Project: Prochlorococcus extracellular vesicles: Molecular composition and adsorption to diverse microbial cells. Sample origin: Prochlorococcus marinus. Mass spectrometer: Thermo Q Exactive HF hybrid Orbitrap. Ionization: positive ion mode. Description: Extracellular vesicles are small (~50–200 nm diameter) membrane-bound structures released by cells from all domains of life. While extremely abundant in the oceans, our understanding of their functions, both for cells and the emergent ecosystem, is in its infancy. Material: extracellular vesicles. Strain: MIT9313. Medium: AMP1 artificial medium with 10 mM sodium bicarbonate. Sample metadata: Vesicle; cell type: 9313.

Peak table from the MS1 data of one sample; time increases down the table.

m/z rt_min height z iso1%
143.004 11.85 6.5e4 - -
132.077 11.85 4.9e4 - -
498.950 11.85 4.3e4 - -
153.113 11.85 4.1e4 - -
496.917 11.85 3.6e4 - -
133.105 11.86 1.4e5 - -
239.964 11.86 5.5e4 - -
528.354 11.88 6.3e4 - -
159.113 11.88 3.6e4 - -
89.080 11.90 3.6e4 - -
93.022 11.91 3.6e4 - -
103.132 11.93 3.8e4 - -
186.944 11.94 1.5e5 - -
223.053 11.94 4.6e4 - -
180.062 11.94 4.4e4 - -
141.085 11.94 4.2e4 - -
87.067 11.94 3.8e4 - -
245.186 11.96 5.9e4 - -
284.927 11.96 3.9e4 - -
100.025 11.98 4.1e4 - -
96.064 11.98 3.7e4 - -
199.006 11.99 1.6e5 - -
203.956 11.99 6.0e4 - -
83.015 12.01 5.1e4 - -
523.895 12.02 4.3e4 - -
223.987 12.04 1.1e5 - -
284.988 12.04 6.6e4 - -
179.997 12.04 5.9e4 - -
199.119 12.04 3.9e4 - -
128.118 12.05 5.1e5 - -
195.974 12.05 1.6e5 - -
244.935 12.05 5.5e4 - -
158.015 12.05 3.7e4 - -
102.128 12.07 4.9e5 - -
102.034 12.07 1.2e5 - -
186.961 12.07 5.0e4 - -
337.935 12.07 4.3e4 - -
86.097 12.07 3.9e4 - -
187.098 12.07 3.5e4 - -
165.064 12.09 1.8e5 - -
121.076 12.09 4.4e4 - -
140.004 12.10 6.8e4 - -
282.030 12.10 4.4e4 - -
305.957 12.10 3.6e4 - -
304.923 12.13 4.1e4 - -
345.916 12.13 3.7e4 - -
137.984 12.15 1.6e5 - -
254.198 12.15 6.3e4 - -
140.015 12.15 3.6e4 - -
187.144 12.16 3.6e4 - -
119.082 12.18 4.9e5 - -
84.012 12.18 5.0e4 - -
125.045 12.20 7.9e4 - -
314.997 12.21 1.1e5 - -
240.998 12.21 7.9e4 - -
115.060 12.21 5.5e4 - -
339.345 12.21 3.7e4 - -
179.054 12.23 4.4e5 - -
94.546 12.23 1.4e5 - -
115.557 12.23 1.1e5 - -
295.978 12.23 4.6e4 - -
129.122 12.23 3.8e4 - -
296.046 12.23 3.6e4 - -
185.026 12.24 3.8e4 - -
139.050 12.24 3.6e4 - -
168.946 12.29 4.0e4 - -
226.047 12.31 1.7e5 - -
165.030 12.31 7.2e4 - -
267.061 12.32 1.1e5 1 29
243.059 12.32 6.9e4 - -
124.004 12.32 5.8e4 - -
283.039 12.32 5.1e4 - -
227.081 12.34 3.8e5 1 13
154.990 12.34 1.2e5 - -
248.029 12.34 6.8e4 - -
307.054 12.34 6.5e4 - -
173.031 12.37 1.8e5 - -
134.118 12.37 4.0e4 - -
293.030 12.37 3.9e4 - -
277.053 12.39 1.7e5 - -
299.035 12.39 4.0e4 - -
127.025 12.39 3.8e4 - -
226.211 12.39 3.7e4 - -
126.042 12.40 6.5e4 - -
315.999 12.40 4.7e4 - -
258.009 12.40 4.0e4 - -
99.069 12.40 3.9e4 - -
244.191 12.40 3.7e4 - -
313.000 12.42 3.5e5 - -
196.017 12.42 8.9e4 - -
271.008 12.42 6.8e4 - -
142.052 12.43 1.9e5 - -
439.995 12.43 4.2e4 - -
142.054 12.45 6.5e4 - -
122.007 12.46 3.9e5 - -
143.048 12.46 2.3e5 - -
225.984 12.46 4.5e4 - -
80.948 12.46 3.8e4 - -
163.033 12.48 4.0e5 - -
167.068 12.48 2.6e5 - -
267.976 12.48 9.3e4 - -
270.012 12.48 6.9e4 - -
307.956 12.48 3.5e4 - -
289.958 12.50 4.5e4 - -
210.197 12.50 3.8e4 - -
155.982 12.51 1.1e5 - -
112.062 12.51 5.5e4 - -
110.009 12.51 3.7e4 - -
210.072 12.51 3.6e4 - -
261.946 12.53 8.9e4 - -
139.062 12.53 4.1e4 - -
237.987 12.54 4.5e5 - -
238.988 12.54 1.8e5 - -
233.980 12.54 7.9e4 - -
345.916 12.54 4.0e4 - -
144.081 12.54 3.6e4 - -
235.967 12.54 3.6e4 - -
303.960 12.56 8.1e4 - -
226.936 12.56 4.5e4 - -
221.987 12.57 9.3e4 - -
195.032 12.57 6.4e4 - -
284.927 12.57 4.1e4 - -
253.965 12.59 2.1e5 - -
303.926 12.59 3.6e4 - -
232.984 12.61 7.0e4 - -
164.034 12.61 6.3e4 - -
211.180 12.61 4.9e4 - -
400.244 12.61 4.0e4 - -
236.953 12.62 1.7e5 - -
352.980 12.62 6.1e4 - -
167.061 12.64 5.3e4 - -
205.108 12.65 3.6e4 - -
218.955 12.69 6.9e4 - -
247.960 12.69 4.4e4 - -
333.027 12.72 5.0e4 - -
350.017 12.72 4.7e4 - -
187.098 12.72 4.0e4 - -
242.223 12.73 1.8e5 - -
193.057 12.73 9.4e4 - -
169.046 12.73 7.1e4 - -
222.057 12.73 5.2e4 - -
359.138 12.73 4.2e4 - -
216.085 12.75 4.6e4 - -
120.091 12.75 3.7e4 - -
120.973 12.76 1.7e5 - -
222.024 12.76 1.2e5 - -
212.986 12.76 1.1e5 - -
454.960 12.76 4.3e4 - -
99.069 12.76 3.6e4 - -
225.021 12.78 3.8e5 - -
219.989 12.78 3.2e5 - -
166.071 12.78 3.0e5 - -
239.985 12.78 2.1e5 - -
165.051 12.78 1.4e5 - -
238.951 12.78 7.4e4 - -
255.962 12.78 6.1e4 - -
319.937 12.78 5.5e4 - -
140.143 12.78 5.1e4 - -
224.073 12.78 4.9e4 - -
279.001 12.78 4.3e4 - -
241.019 12.80 1.9e5 - -
237.001 12.80 1.7e5 - -
223.021 12.80 1.4e5 - -
142.119 12.80 8.6e4 - -
184.037 12.80 7.9e4 - -
302.925 12.80 7.8e4 - -
150.051 12.80 5.4e4 - -
328.978 12.80 5.0e4 - -
167.062 12.80 4.8e4 - -
203.037 12.80 3.7e4 - -
166.046 12.81 1.3e5 - -
220.990 12.81 9.0e4 - -
223.039 12.81 8.3e4 - -
100.040 12.81 4.0e4 - -
158.015 12.81 3.6e4 - -
231.983 12.83 2.6e5 - -
181.048 12.83 1.9e5 - -
143.011 12.83 9.8e4 - -
115.060 12.83 4.8e4 - -
346.950 12.83 4.5e4 - -
140.021 12.84 1.9e5 - -
88.113 12.84 9.6e4 - -
295.978 12.84 4.2e4 - -
208.039 12.86 1.6e5 - -
165.064 12.86 1.6e5 - -
227.018 12.86 1.2e5 - -
254.999 12.86 5.5e4 - -
500.948 12.86 3.6e4 - -
157.028 12.87 1.1e5 - -
281.029 12.87 4.8e4 - -
89.080 12.87 3.7e4 - -
141.014 12.87 3.6e4 - -
140.067 12.89 7.5e4 - -
166.082 12.91 1.8e5 - -
143.067 12.91 1.2e5 - -
201.057 12.92 4.4e4 - -
154.097 12.94 5.2e5 - -
142.098 12.94 5.2e5 - -
144.113 12.94 4.7e5 - -
119.082 12.94 4.5e5 - -
